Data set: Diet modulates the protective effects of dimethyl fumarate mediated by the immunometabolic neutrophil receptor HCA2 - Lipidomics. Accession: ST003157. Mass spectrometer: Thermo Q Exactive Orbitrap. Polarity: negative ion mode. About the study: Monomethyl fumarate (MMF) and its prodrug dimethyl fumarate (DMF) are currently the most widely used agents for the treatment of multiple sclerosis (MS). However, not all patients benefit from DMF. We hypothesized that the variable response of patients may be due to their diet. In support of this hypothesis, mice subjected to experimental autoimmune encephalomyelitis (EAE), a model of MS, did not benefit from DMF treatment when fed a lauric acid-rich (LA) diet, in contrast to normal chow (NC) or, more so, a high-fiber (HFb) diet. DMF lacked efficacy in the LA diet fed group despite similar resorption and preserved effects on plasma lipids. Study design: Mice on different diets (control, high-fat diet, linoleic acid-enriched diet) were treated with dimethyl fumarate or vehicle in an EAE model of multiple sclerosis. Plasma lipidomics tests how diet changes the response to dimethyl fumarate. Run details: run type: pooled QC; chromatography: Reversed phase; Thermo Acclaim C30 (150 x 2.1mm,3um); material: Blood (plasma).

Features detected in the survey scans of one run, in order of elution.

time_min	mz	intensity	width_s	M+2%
5.94	624.427	3.0e5	12	8
5.94	564.405	2.7e5	12	7
5.94	865.506	4.4e4	13	-
5.97	720.485	8.0e4	16	-
5.97	619.424	4.5e4	10	-
5.97	760.403	3.8e4	11	-
6.00	770.501	6.6e4	12	12
6.02	1368.768	1.1e5	14	31
6.04	594.395	4.0e4	14	-
6.07	602.448	2.4e5	12	-
6.07	536.389	1.1e5	13	8
6.07	490.359	5.2e4	8	-
6.09	655.424	1.8e5	10	9
6.09	640.370	6.0e4	9	-
6.09	1253.775	4.4e4	9	37
6.09	572.437	3.7e4	12	-
6.11	560.437	4.1e5	9	5
6.11	590.448	1.9e5	10	4
6.14	842.558	9.3e4	15	-
6.14	866.558	3.7e4	18	-
6.17	780.548	2.5e5	9	14
6.17	686.479	7.5e4	11	-
6.17	693.521	6.4e4	11	-
6.17	841.504	4.9e4	14	-
6.17	848.536	4.0e4	9	-
6.17	633.500	3.8e4	11	-
6.19	746.500	2.8e5	13	11
6.19	1550.847	3.8e4	12	-
6.24	579.392	1.8e5	9	9
6.24	705.521	1.3e5	9	10
6.24	753.458	1.1e5	11	11
6.24	645.500	7.5e4	11	-
6.24	601.374	4.6e4	11	-
6.27	762.511	8.0e4	11	15
6.27	1339.708	6.2e4	8	38
6.27	1004.191	5.5e4	8	27
6.30	586.452	5.1e4	18	-
6.30	1135.708	4.6e4	18	-
6.32	750.538	3.5e5	9	13
6.36	704.534	3.6e5	9	9
6.36	607.423	1.0e5	10	-
6.36	740.511	7.7e4	9	30
6.36	818.524	5.1e4	6	-
6.36	792.862	4.0e4	58	-
6.36	646.858	3.8e4	63	-
6.38	1534.851	1.7e5	10	49
6.38	779.473	9.2e4	15	-
6.38	619.423	5.9e4	10	-
6.38	1602.838	3.9e4	9	43
6.40	1356.766	2.4e5	10	37
6.40	1119.716	2.3e5	10	33
6.40	817.505	9.3e4	15	-
6.40	1234.742	7.1e4	12	47
6.40	903.466	5.6e4	13	-
6.40	911.463	5.3e4	12	-
6.40	1424.753	5.1e4	10	36
6.42	555.464	1.6e5	12	7
6.42	1470.811	4.4e4	10	-
6.45	616.463	2.4e5	13	-
6.45	735.531	1.1e5	11	-
6.45	1133.696	8.1e4	10	-
6.45	675.509	5.9e4	10	-
6.45	1323.711	5.1e4	10	-
6.45	481.427	4.7e4	10	-
6.45	623.451	3.9e4	10	-
6.47	829.489	2.0e5	8	19
6.47	854.500	1.6e5	10	-
6.47	1388.792	1.1e5	10	35
6.47	925.524	9.2e4	12	-
6.47	738.510	6.5e4	10	-
6.47	724.875	6.0e4	65	-
6.47	782.500	4.9e4	11	-
6.47	503.410	4.1e4	54	-
6.49	778.415	6.8e4	9	-
6.49	846.403	6.7e4	8	-
6.49	710.428	5.3e4	9	-
6.49	982.378	5.1e4	9	-
6.49	796.515	5.1e4	14	-
6.49	659.429	3.9e4	10	-
6.49	1269.733	3.6e4	10	-
6.52	642.440	1.2e5	9	10
6.52	577.451	5.1e4	12	-
6.52	876.481	4.7e4	9	-
6.52	914.391	4.4e4	8	-
6.54	857.519	6.8e4	15	25
6.59	872.547	8.3e4	15	15
6.59	578.420	5.7e4	14	-
6.62	805.489	9.8e4	12	18
6.62	688.539	9.0e4	11	-
6.62	793.505	8.5e4	16	18
6.62	734.544	7.5e4	9	-
6.62	638.442	7.4e4	12	13
6.62	474.363	5.3e4	9	-
6.64	761.547	2.2e5	10	12
6.64	701.526	8.3e4	10	-
6.64	1470.812	7.8e4	10	53
6.64	905.521	5.1e4	10	26
6.64	829.535	4.4e4	10	-
6.69	686.467	4.1e4	9	-
6.72	1305.755	1.6e5	11	33
6.72	1259.748	7.5e4	11	28
6.72	1373.742	5.3e4	9	29
6.72	600.468	5.0e4	16	-
6.72	1444.798	4.4e4	12	76
6.75	922.563	1.0e5	14	23
6.75	901.546	4.5e4	14	29
6.75	550.425	3.8e4	15	-
6.77	529.427	5.4e4	25	-
6.77	1321.696	4.4e4	11	-
6.80	830.499	3.0e5	13	29
6.80	852.481	6.1e4	13	-
6.80	920.469	4.9e4	11	-
6.82	772.514	8.6e4	23	-
6.82	769.504	6.3e4	23	-
6.85	611.409	6.8e4	10	-
6.85	730.510	6.6e4	11	-
6.85	687.470	4.2e4	15	-
6.85	1183.695	3.9e4	13	-
6.87	621.438	3.7e5	10	9
6.87	617.465	7.0e4	17	-
6.87	790.567	6.5e4	8	-
6.87	868.514	5.3e4	7	-
6.87	801.539	4.2e4	7	-
6.87	882.962	3.7e4	6	-
6.90	923.498	4.7e5	10	-
6.90	991.485	3.4e5	10	-
6.90	1059.473	2.9e5	9	-
6.90	1127.459	2.4e5	10	16
6.90	686.521	1.7e5	9	-
6.90	446.376	1.4e5	7	-
6.90	1263.434	1.2e5	10	-
6.90	958.505	1.0e5	11	-
6.90	818.498	9.2e4	14	-
6.90	843.518	8.4e4	11	-
6.90	1331.421	7.7e4	13	-
6.90	1532.833	7.2e4	13	-
6.90	522.393	5.9e4	8	-
6.90	1094.480	5.3e4	5	-
6.90	845.482	5.3e4	9	-
6.90	709.506	5.2e4	10	-
6.90	940.488	5.0e4	7	-
6.90	1073.487	4.8e4	9	-
6.90	1399.407	4.4e4	7	-
6.90	773.518	4.4e4	21	-
6.90	846.588	4.1e4	19	-
6.90	1117.430	3.9e4	10	-
6.90	1001.442	3.6e4	9	-
6.93	855.508	6.1e5	14	-
6.93	604.462	2.2e5	11	-
6.93	1195.448	1.6e5	10	-
6.93	890.517	1.3e5	12	-
6.93	762.507	1.2e5	12	-
6.93	732.527	1.1e5	12	-
6.93	1026.493	8.3e4	15	-
6.93	736.522	6.1e4	20	-
6.93	1162.466	5.3e4	9	-
6.93	1008.471	4.8e4	9	-
6.93	815.629	4.7e4	12	-
6.93	777.494	4.3e4	13	-
6.93	763.562	3.9e4	9	-
6.97	1516.835	2.9e5	11	39
6.97	816.540	1.5e5	16	-
6.97	900.526	1.5e5	11	-
6.97	1472.826	1.0e5	9	-
6.97	1289.758	8.4e4	9	-
6.97	1172.476	5.5e4	9	-
6.97	733.552	4.5e4	9	-
6.97	866.556	4.3e4	16	-
6.99	832.539	5.8e5	11	14
6.99	968.512	1.6e5	7	-
6.99	806.497	1.2e5	11	-
6.99	1036.501	9.5e4	9	-
6.99	1104.488	5.5e4	11	-
7.03	969.609	5.4e5	10	31
7.03	1254.766	4.2e5	10	40
7.03	1189.756	3.6e5	10	-
7.03	1227.746	1.9e5	7	90
7.03	652.455	1.3e5	12	-
7.03	994.448	1.3e5	10	-
7.03	1355.678	1.1e5	8	-
7.03	1237.775	1.1e5	8	-
7.03	1353.675	8.6e4	7	-
7.03	1452.782	8.4e4	8	-
7.03	718.547	7.0e4	10	-
7.03	1424.697	6.2e4	10	-
7.03	792.540	4.4e4	27	-
7.03	1076.460	4.0e4	23	-
7.05	857.518	6.2e5	11	17
7.05	1574.739	3.0e5	10	35
7.05	790.485	2.9e5	12	-
7.05	966.548	2.6e5	11	-
7.05	916.533	2.5e5	20	-
7.05	1034.535	2.0e5	11	-
7.05	858.474	1.8e5	12	-
7.05	926.460	1.7e5	12	-
7.05	984.520	1.5e5	24	-
7.05	838.538	1.4e5	11	-
7.05	1102.524	1.4e5	11	-
7.05	789.528	1.3e5	27	-
7.05	1485.954	1.3e5	11	-
7.05	1439.266	1.1e5	8	-
7.05	1120.495	9.9e4	27	-
7.05	925.507	9.8e4	10	-
7.05	1062.434	9.1e4	12	-
7.05	1642.728	8.6e4	8	-
7.05	961.605	8.3e4	8	-
7.05	481.426	7.9e4	36	-
7.05	819.563	7.8e4	11	-
7.05	1188.482	7.4e4	20	-
7.05	768.482	7.3e4	11	-
7.05	1170.510	6.8e4	6	-
7.05	817.540	6.8e4	21	-
7.05	1130.423	5.5e4	19	-
7.05	1238.497	4.4e4	13	-
7.05	869.573	4.0e4	38	-
7.09	618.477	5.4e5	9	-
7.09	749.546	4.0e5	9	20
7.09	689.524	1.3e5	11	-
7.09	1052.507	1.2e5	20	-
7.09	842.555	1.1e5	25	-
7.09	1354.783	9.7e4	9	-
7.09	1131.750	6.6e4	9	-
7.09	1305.696	5.2e4	13	-
7.09	1167.490	4.4e4	13	-
7.13	949.513	4.4e5	16	-
7.13	1017.501	3.0e5	18	14
7.13	1085.487	2.0e5	16	-
7.13	1153.474	1.7e5	16	-
7.13	918.546	1.7e5	13	-
7.13	939.484	9.3e4	13	-
7.13	1027.456	9.0e4	9	-
7.13	819.516	9.0e4	23	-
7.13	735.522	8.0e4	9	-
7.13	891.481	7.2e4	9	-
7.13	959.469	7.1e4	14	-
7.13	913.464	5.6e4	13	-
7.13	963.528	5.4e4	15	-
7.13	1095.443	5.3e4	11	-
7.13	871.496	5.3e4	9	-
7.13	804.511	5.2e4	22	-
7.13	686.477	4.9e4	9	-
7.13	981.450	4.8e4	9	-
7.13	1031.516	4.7e4	25	-
7.13	1099.503	4.1e4	20	-
7.18	688.493	3.6e5	16	10
7.18	759.568	8.0e4	11	-
7.18	1221.462	7.8e4	30	-
7.18	803.509	6.0e4	15	-
7.18	1289.448	5.8e4	20	-
7.18	763.562	5.4e4	8	-
7.18	1088.452	4.8e4	12	-
7.18	925.551	3.9e4	11	-
7.18	618.451	3.8e4	8	-
7.18	1007.471	3.7e4	16	-
7.21	1167.701	4.3e5	10	28
7.21	1474.828	3.6e5	10	27
7.21	794.499	2.3e5	10	-
7.21	844.514	1.9e5	12	17
7.21	816.502	1.3e5	16	-
7.21	645.510	1.1e5	10	-
7.21	1235.688	1.1e5	10	-
7.21	884.489	9.8e4	14	-
7.21	952.477	9.4e4	14	-
7.21	1543.817	7.2e4	10	-
7.21	1219.691	5.8e4	12	-
7.21	678.472	4.1e4	12	-
7.21	1034.487	4.0e4	14	-
7.21	1357.440	3.6e4	9	-
7.24	1151.706	2.8e5	9	26
7.24	1127.706	1.4e5	11	32
7.24	1081.700	1.3e5	11	-
7.24	1020.463	5.2e4	12	-
7.27	738.509	4.8e5	12	-
7.27	866.517	3.8e5	12	-
7.27	670.527	2.8e5	10	-
7.27	934.505	2.8e5	12	18
7.27	1002.492	2.1e5	12	15
7.27	1070.480	1.7e5	12	18
7.27	1287.744	1.1e5	10	30
7.27	1206.456	7.3e4	13	-
7.27	1207.766	5.6e4	9	-
7.27	1080.434	4.6e4	9	-
7.27	744.483	4.3e4	11	-
7.29	716.533	2.2e5	10	-
7.29	1396.794	1.5e5	12	26
7.29	630.478	1.3e5	13	-
7.29	1138.468	1.1e5	15	-
7.29	706.504	6.5e4	8	-
7.29	1274.441	6.5e4	10	-
7.29	1342.432	5.0e4	11	-
7.29	873.671	4.6e4	18	-
7.29	1410.419	4.2e4	7	-
7.29	724.873	3.7e4	9	-
7.29	1464.789	3.7e4	9	-
7.32	810.506	6.7e4	6	-
7.32	1241.737	4.4e4	9	-
7.32	1012.446	4.3e4	9	-
7.35	760.492	1.7e5	12	-
7.35	891.551	4.9e4	13	-
7.35	634.445	3.7e4	6	-
7.38	814.540	5.5e5	17	19
7.38	592.435	4.0e5	15	-
7.38	1078.523	3.9e5	13	20
7.38	818.556	2.8e5	17	-
7.38	1146.510	2.8e5	13	27
7.38	1214.498	1.8e5	13	23
7.38	1282.484	1.2e5	13	-
7.38	481.426	9.8e4	15	-
7.38	778.514	9.6e4	8	-
7.38	1156.465	9.4e4	11	58
7.38	1350.474	8.0e4	13	-
7.38	932.520	6.3e4	13	-
7.38	1292.437	5.8e4	11	-
7.38	394.890	5.6e4	51	-
7.38	1300.457	5.5e4	13	-
7.38	874.674	5.5e4	13	-
7.38	1226.455	5.2e4	11	-
7.38	868.570	5.0e4	17	-
7.38	1136.482	4.9e4	15	-
7.38	1019.488	4.8e4	17	-
7.38	959.536	4.7e4	8	-
7.38	1428.409	4.6e4	13	-
7.38	1272.453	4.4e4	8	-
7.38	1368.444	4.4e4	13	-
7.38	602.913	4.0e4	18	-
7.38	316.947	3.8e4	15	-
7.38	1160.525	3.7e4	11	-
7.42	960.519	4.7e5	17	-
7.42	1028.507	3.6e5	17	14
7.42	1096.494	2.3e5	15	21
7.42	1164.482	1.4e5	15	-
7.42	1604.089	1.2e5	10	-
7.42	1740.063	1.2e5	14	-
7.42	1232.468	1.2e5	15	-
7.42	1422.808	8.6e4	12	-
7.42	1000.508	8.6e4	13	-
7.42	1672.077	8.6e4	15	-
7.42	720.444	8.1e4	13	-
7.42	1808.055	7.9e4	15	-
7.42	864.532	7.7e4	13	-
7.42	1654.110	7.7e4	9	-
7.42	952.235	7.5e4	8	-
7.42	1224.449	7.4e4	13	-
7.42	786.530	7.1e4	14	-
7.42	888.576	7.0e4	11	-
7.42	1790.081	6.7e4	9	-
7.42	1068.494	6.1e4	14	-
7.42	1827.026	5.7e4	14	-
7.42	1418.458	5.6e4	10	-
7.42	1087.475	5.2e4	14	-
7.42	1092.538	5.2e4	13	-
7.42	918.588	5.0e4	8	-
7.42	788.431	5.0e4	11	-
7.42	579.439	4.8e4	31	-
7.42	1024.551	4.8e4	13	-
7.42	1876.036	4.2e4	12	-
7.42	1242.421	4.0e4	13	-
7.42	1204.468	3.9e4	13	-
7.42	463.343	3.6e4	10	-
7.46	598.237	5.2e5	10	-
7.46	980.605	5.0e5	10	-
7.46	622.317	3.9e5	10	-
7.46	771.566	2.2e5	17	-
7.46	612.289	1.7e5	10	-
7.46	1218.743	1.6e5	10	-
7.46	721.550	1.2e5	14	-
7.46	1182.453	1.2e5	14	-
7.46	770.498	9.9e4	12	-
7.46	1088.478	9.7e4	13	53
7.46	1020.491	9.7e4	12	-
7.46	1124.421	9.0e4	10	-
7.46	661.529	8.8e4	10	-
7.46	870.585	8.6e4	19	-
7.46	1038.461	8.1e4	34	-
7.46	1554.074	8.0e4	10	-
7.46	711.545	7.8e4	12	-
7.46	1106.449	7.4e4	15	63
7.46	1192.410	6.7e4	10	-
7.46	1622.060	5.9e4	10	-
7.46	970.473	5.9e4	19	-
7.46	845.524	5.7e4	13	-
7.46	774.456	5.6e4	11	-
7.46	1690.051	5.4e4	10	-
7.46	1040.464	4.9e4	14	-
7.46	1260.395	4.9e4	10	-
7.46	1758.038	4.7e4	10	-
7.46	1310.409	4.0e4	12	-
7.50	910.504	5.0e5	17	18
7.50	978.491	3.7e5	14	16
7.50	820.514	3.3e5	14	-
7.50	901.545	2.9e5	11	22
7.50	1046.478	2.3e5	17	22
7.50	1114.465	1.8e5	17	18
7.50	831.503	1.6e5	22	-
7.50	950.511	1.5e5	11	-
7.50	1540.814	1.4e5	8	-
7.50	988.447	1.3e5	14	-
7.50	1250.440	1.1e5	10	-
7.50	1056.435	1.1e5	11	-
7.50	842.555	9.4e4	19	-
